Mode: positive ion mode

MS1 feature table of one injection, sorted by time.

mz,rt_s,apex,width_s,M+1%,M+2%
989.525,891,2.3e1,5,-,-
291.609,891,2.1e1,3,-,-
271.095,892,5.2e1,10,29,-
142.990,892,2.8e1,5,-,-
580.585,892,2.2e1,5,-,-
967.540,892,4.5e1,7,45,-
639.122,892,3.9e1,7,41,-
482.469,892,2.8e1,5,-,-
578.566,892,2.5e1,5,-,-
101.509,892,2.2e1,3,-,-
662.664,892,1.9e1,5,-,-
565.551,892,1.6e1,8,-,-
483.267,893,5.2e1,3,-,-
548.519,893,3.0e1,5,-,-
496.471,893,2.8e1,4,-,-
1023.459,893,2.5e1,10,-,-
540.558,893,2.3e1,3,-,-
486.281,893,1.8e1,4,-,-
642.123,893,1.8e1,4,-,-
628.576,893,1.5e1,5,-,-
635.626,893,1.4e1,4,-,-
552.555,893,2.7e1,5,-,-
638.648,893,1.8e1,4,-,-
670.615,893,1.8e1,4,-,-
610.623,893,1.8e1,4,-,-
156.987,893,1.3e1,10,-,-
640.134,894,2.0e1,6,-,-
647.626,894,1.6e1,8,-,-
478.434,894,1.5e1,6,-,-
302.984,895,6.1e1,5,-,-
580.565,895,2.9e1,5,-,-
526.535,895,2.1e1,8,-,-
544.474,895,1.5e1,5,-,-
967.557,896,3.8e1,4,-,-
562.542,896,2.2e1,6,-,-
270.599,896,2.2e1,4,-,-
674.638,896,2.1e1,4,-,-
100.960,896,1.5e1,4,-,-
156.990,896,1.4e1,4,-,-
314.275,896,7.1e1,16,-,-
566.551,896,2.3e1,9,-,-
532.486,896,2.2e1,11,-,-
614.555,896,2.2e1,3,-,-
555.560,896,1.8e1,6,-,-
545.192,896,1.6e1,5,-,-
117.961,897,2.1e1,7,-,-
158.966,897,1.6e1,6,-,-
608.608,897,2.9e1,3,-,-
291.610,897,2.6e1,6,-,-
618.613,897,2.1e1,4,-,-
449.262,898,5.8e1,14,-,-
542.210,898,4.8e1,3,-,-
520.480,898,2.8e1,2,-,-
512.515,898,2.7e1,7,-,-
496.485,898,2.6e1,4,-,-
578.188,898,2.5e1,13,-,-
624.645,898,2.5e1,13,-,-
453.777,898,2.2e1,3,-,-
689.135,898,1.8e1,4,-,-
684.139,898,1.7e1,2,-,-
449.269,898,4.8e1,8,-,-
580.201,898,2.9e1,13,-,-
590.566,898,2.8e1,9,-,-
582.583,898,2.7e1,6,-,-
630.590,898,2.3e1,6,-,-
605.570,898,2.0e1,2,-,-
468.289,898,1.7e1,4,-,-
512.225,899,1.4e1,4,-,-
182.960,899,4.7e1,4,-,-
142.991,899,3.0e1,6,-,-
110.018,899,2.1e1,11,-,-
640.123,899,2.1e1,3,-,-
572.507,899,1.8e1,6,-,-
450.265,899,1.6e1,4,-,-
676.665,899,1.6e1,8,-,-
143.957,900,7.5e1,3,-,-
506.258,900,4.6e1,7,-,-
508.480,900,4.4e1,6,-,-
263.240,900,3.5e1,4,-,-
989.519,900,2.8e1,6,-,-
468.449,900,2.5e1,6,-,-
518.475,900,2.4e1,13,-,-
530.322,900,1.3e1,3,-,-
492.449,900,2.0e1,6,-,-
543.197,901,4.4e1,11,-,-
550.529,901,3.5e1,7,-,-
433.230,901,3.1e1,3,-,-
532.481,901,2.0e1,5,-,-
566.561,901,3.7e1,6,-,-
618.580,901,2.6e1,3,-,-
664.665,901,2.4e1,4,-,-
582.226,901,2.0e1,4,-,-
642.110,901,1.9e1,5,-,-
680.686,901,1.5e1,7,-,-
554.436,901,1.4e1,4,-,-
336.318,902,4.7e1,5,-,-
1025.471,902,1.8e1,11,-,-
558.495,902,1.8e1,8,-,-
485.287,902,6.7e1,19,-,-
182.965,902,5.5e1,7,-,-
685.126,902,2.3e1,7,65,-
117.958,902,2.3e1,9,-,-
535.499,902,1.8e1,6,-,-
634.625,903,4.3e1,5,-,-
641.119,903,3.8e1,8,-,-
538.532,903,3.5e1,17,-,-
494.461,903,3.2e1,7,-,-
117.962,903,2.5e1,4,-,-
580.212,903,2.3e1,4,-,-
570.483,903,1.5e1,4,-,-
606.586,903,3.6e1,7,-,-
538.201,903,1.8e1,14,-,-
483.271,904,2.4e1,5,-,-
313.905,904,2.1e1,7,-,-
241.887,904,1.9e1,4,-,-
101.966,904,1.5e1,9,-,-
547.483,904,1.5e1,8,-,-
524.519,904,3.5e1,5,41,-
582.591,904,3.1e1,5,-,-
588.539,904,2.6e1,5,-,-
110.016,904,2.3e1,10,-,-
549.519,904,1.9e1,13,-,-
647.629,904,1.8e1,5,-,-
666.672,904,1.6e1,3,-,-
521.220,904,1.5e1,4,-,-
466.268,905,3.8e1,4,-,-
600.554,905,2.5e1,4,-,-
565.543,905,2.4e1,8,-,-
338.347,905,2.3e1,6,-,-
595.601,905,2.2e1,9,-,-
621.264,905,2.2e1,4,-,-
672.623,905,1.9e1,3,-,-
484.469,905,1.5e1,4,-,-
496.477,905,3.8e1,13,-,-
540.195,905,3.2e1,3,-,-
512.511,905,2.7e1,7,-,-
497.489,905,1.7e1,6,-,-
506.459,906,2.5e1,4,-,-
466.434,906,2.2e1,5,-,-
709.116,906,1.9e1,4,-,-
631.587,906,1.7e1,3,-,-
136.023,906,1.3e1,5,-,-
508.487,906,3.8e1,8,-,-
309.293,906,3.1e1,4,-,-
244.884,906,1.6e1,4,-,-
111.276,906,1.3e1,11,-,-
284.910,907,4.2e1,7,-,-
542.199,907,3.4e1,11,-,-
646.626,907,3.2e1,8,-,-
610.615,907,3.2e1,5,-,-
624.645,907,2.5e1,6,-,-
644.615,907,2.4e1,6,-,-
167.985,907,1.3e1,7,-,-
543.197,907,5.6e1,6,-,-
522.498,907,4.0e1,10,-,-
622.622,907,3.6e1,6,62,-
593.584,907,2.4e1,13,-,-
492.460,907,2.2e1,5,-,-
286.910,907,2.0e1,3,-,-
536.520,908,5.2e1,8,-,-
165.991,908,5.1e1,30,-,-
117.961,908,3.2e1,11,-,-
580.208,908,3.1e1,6,-,-
480.464,908,2.5e1,4,-,-
551.534,908,2.2e1,5,-,-
605.581,908,2.0e1,11,-,-
470.465,908,1.5e1,4,-,-
700.641,908,1.5e1,5,-,-
494.817,908,1.3e1,4,-,-
302.976,908,5.5e1,16,-,-
534.496,908,4.2e1,12,-,-
548.512,908,3.7e1,6,-,-
630.605,908,2.5e1,4,-,-
413.326,908,2.1e1,3,-,-
573.506,908,1.7e1,3,-,-
115.965,909,7.3e1,34,-,-
244.891,909,2.3e1,8,-,-
603.565,909,1.9e1,3,-,-
537.179,909,1.4e1,2,-,-
137.966,909,1.3e1,11,-,-
522.502,909,5.0e1,16,-,-
146.983,909,2.8e1,5,-,-
648.632,909,2.7e1,6,-,-
506.250,909,2.7e1,3,-,-
113.965,909,1.8e1,14,-,-
103.958,909,1.8e1,10,-,-
682.154,909,1.7e1,9,-,-
485.292,910,4.9e1,6,-,-
644.601,910,2.4e1,5,-,-
556.561,910,1.3e1,4,-,-
101.507,910,4.9e1,39,-,-
596.597,910,3.5e1,5,-,-
186.980,911,5.5e1,36,-,-
524.512,911,4.1e1,2,-,-
608.601,911,4.0e1,9,-,-
641.124,911,2.8e1,5,-,-
607.588,911,2.5e1,6,-,-
484.479,911,2.3e1,7,-,-
577.552,911,2.2e1,9,-,-
688.669,911,2.0e1,5,-,-
637.648,911,1.9e1,5,-,-
504.450,911,1.7e1,5,-,-
587.516,911,1.6e1,4,-,-
113.513,911,1.4e1,7,-,-
683.154,911,1.4e1,3,-,-
102.511,911,1.4e1,5,-,-
632.602,911,3.4e1,8,-,-
526.539,911,2.7e1,4,-,-
521.491,911,2.0e1,9,-,-
690.672,911,2.0e1,6,-,-
142.990,912,3.9e1,10,-,-
182.962,912,7.1e1,6,-,-
138.979,912,4.7e1,15,-,-
537.525,912,2.7e1,3,-,-
621.612,912,2.5e1,16,-,-
687.131,912,2.4e1,2,-,-
628.568,912,1.7e1,3,-,-
156.992,912,1.7e1,6,-,-
677.689,912,1.7e1,3,-,-
538.190,912,1.6e1,6,-,-
581.571,913,2.9e1,6,-,-
100.957,913,2.7e1,7,-,-
146.978,913,2.7e1,8,-,-
357.256,913,1.3e1,4,-,-
576.550,913,3.6e1,5,-,-
678.684,913,2.9e1,10,-,-
256.909,913,2.4e1,4,-,-
647.622,913,2.1e1,8,-,-
304.972,913,1.9e1,7,-,-
684.164,913,1.6e1,6,-,-
284.910,914,4.6e1,4,-,-
636.630,914,3.5e1,17,52,-
554.563,914,3.5e1,7,-,-
650.649,914,2.6e1,7,-,-
639.133,914,2.0e1,5,-,-
675.655,914,1.7e1,4,-,-
102.128,914,1.4e1,10,-,-
188.978,914,1.4e1,4,-,-
505.248,914,6.8e1,3,-,-
509.480,914,2.5e1,7,-,-
651.637,914,1.7e1,4,-,-
144.982,915,6.0e1,19,-,-
101.009,915,4.3e1,24,-,-
590.562,915,4.2e1,5,-,-
596.593,915,3.8e1,4,-,-
241.885,915,2.0e1,6,-,-
547.499,915,1.9e1,4,-,-
509.272,915,1.5e1,3,-,-
101.962,915,1.4e1,3,-,-
314.280,915,5.9e1,7,-,-
580.574,915,4.4e1,7,-,-
142.991,915,4.0e1,11,-,-
609.602,915,2.6e1,4,-,-
545.207,915,2.0e1,5,-,-
714.681,915,1.3e1,6,-,-
604.575,916,3.8e1,6,-,-
622.625,916,3.8e1,8,-,-
496.488,916,3.7e1,7,-,-
646.623,916,2.8e1,4,-,-
506.468,916,2.7e1,3,-,-
624.634,916,2.5e1,3,-,-
592.581,916,6.1e1,6,-,-
582.592,916,3.7e1,11,35,-
658.613,916,3.4e1,8,-,-
676.677,916,3.2e1,5,-,-
484.487,916,2.5e1,2,-,-
615.559,916,1.9e1,9,-,-
656.609,916,1.8e1,3,-,-
512.511,917,3.2e1,7,-,-
556.571,917,2.1e1,5,-,-
555.551,917,2.1e1,5,-,-
663.641,917,1.6e1,5,-,-
145.957,917,5.9e1,13,-,-
524.515,917,5.4e1,13,-,-
620.603,917,3.9e1,5,-,-
449.262,917,3.9e1,5,-,-
593.571,917,2.7e1,3,-,-
482.470,917,2.6e1,7,-,-
670.620,917,2.0e1,15,-,-
521.479,917,1.8e1,12,-,-
113.517,917,1.6e1,14,-,-
700.655,917,1.6e1,5,-,-
634.617,918,4.1e1,9,-,-
588.545,918,3.9e1,11,-,-
526.529,918,3.9e1,5,-,-
551.531,918,3.6e1,5,-,-
635.624,918,3.0e1,6,-,-
549.525,918,2.5e1,4,-,-
424.355,918,1.5e1,5,-,-
182.964,918,6.8e1,13,-,-
538.532,918,5.3e1,6,-,-
543.199,918,5.0e1,14,-,-
566.558,918,4.6e1,8,-,-
532.482,918,3.1e1,7,-,-
565.541,918,3.0e1,11,-,-
601.533,918,1.9e1,5,-,-
543.207,919,4.4e1,9,-,-
560.138,919,4.2e1,2,-,-
561.132,919,3.4e1,3,-,-
574.538,919,3.4e1,5,-,-
583.203,919,3.3e1,4,-,-
577.549,919,3.3e1,7,-,-
100.959,919,2.6e1,8,-,-
569.188,919,2.3e1,3,-,-
585.208,919,2.0e1,3,-,-
265.250,919,1.8e1,2,-,-
581.212,919,1.7e1,4,-,-
556.177,919,1.3e1,3,-,-
550.533,919,5.6e1,15,-,-
245.878,919,4.6e1,14,-,-
560.510,919,4.2e1,14,-,-
542.212,919,3.8e1,4,-,-
662.654,919,3.6e1,3,-,-
660.628,919,3.3e1,4,-,-
546.504,919,3.1e1,5,-,-
621.602,919,3.1e1,8,-,-
638.640,919,2.9e1,4,-,-
615.243,919,2.6e1,3,-,-
581.580,919,2.5e1,4,-,-
256.912,919,2.1e1,4,-,-
450.267,919,1.9e1,4,-,-
470.466,919,1.3e1,5,-,-
568.188,920,3.5e1,3,-,-
338.337,920,3.2e1,14,-,-
589.537,920,2.7e1,4,-,-
505.249,920,5.0e1,9,-,-
606.594,920,5.0e1,5,-,-
616.572,920,3.5e1,5,-,-
142.988,920,3.3e1,9,-,-
523.501,920,2.8e1,10,-,-
506.473,920,2.6e1,5,-,-
124.964,920,1.6e1,5,-,-
337.273,920,1.6e1,4,-,-
530.343,920,1.5e1,4,-,-
125.973,920,1.4e1,4,-,-
485.286,921,5.3e1,21,-,-
576.541,921,4.7e1,7,-,-
110.018,921,2.7e1,19,-,-
679.667,921,1.5e1,4,-,-
618.599,921,4.8e1,8,-,-
508.484,921,3.8e1,13,-,-
610.621,922,4.3e1,9,-,-
539.196,922,3.4e1,5,81,-
603.559,922,2.7e1,8,-,-
518.478,922,2.2e1,9,-,-
509.281,922,1.5e1,6,-,-
682.143,922,1.4e1,3,-,-
664.666,922,3.4e1,13,-,-
552.542,923,5.9e1,10,-,-
540.546,923,5.0e1,15,-,-
593.583,923,3.2e1,9,-,-
607.603,923,3.1e1,7,-,-
586.543,923,3.0e1,5,-,-
652.674,923,2.5e1,8,-,-
480.445,923,2.4e1,3,-,-
643.594,923,2.3e1,3,-,-
617.575,923,2.2e1,8,-,-
605.578,923,2.2e1,3,-,-
244.886,923,2.1e1,23,-,-
498.503,923,3.3e1,7,-,-
114.015,923,2.8e1,20,-,-
564.539,924,6.4e1,23,-,-
508.273,924,5.8e1,5,-,-
101.010,924,3.5e1,14,-,-
602.563,924,3.4e1,5,-,-
286.910,924,2.3e1,7,-,-
535.502,924,2.3e1,6,-,-
337.280,924,2.0e1,4,-,-
317.287,924,3.4e1,4,-,-
652.661,924,3.1e1,3,-,-
619.583,924,3.0e1,13,-,-
547.492,924,2.8e1,7,-,-
542.555,924,2.4e1,4,-,-
117.961,924,2.3e1,7,-,-
686.658,924,2.2e1,3,-,-
603.542,924,2.0e1,4,-,-
657.602,924,1.6e1,3,-,-
501.386,924,1.4e1,4,-,-
648.637,925,4.8e1,13,-,-
660.649,925,3.4e1,7,-,-
688.659,925,2.4e1,6,-,-
385.297,925,1.3e1,6,-,-
673.635,925,1.3e1,4,-,-
622.616,925,5.0e1,9,-,-
534.496,925,4.6e1,17,-,-
588.536,925,4.3e1,4,-,-
568.583,925,3.9e1,4,-,-
494.469,925,3.0e1,6,-,-
628.575,925,2.5e1,7,-,-
625.638,925,2.3e1,3,-,-
113.968,925,1.8e1,4,-,-
536.513,926,6.0e1,21,-,-
554.557,926,5.6e1,8,-,-
590.548,926,4.5e1,4,-,-
514.530,926,2.1e1,6,-,-
582.222,926,1.8e1,8,-,-
158.967,926,1.8e1,5,-,-
608.600,926,5.0e1,9,-,-
650.652,926,4.8e1,12,-,-
543.192,926,3.9e1,5,-,-
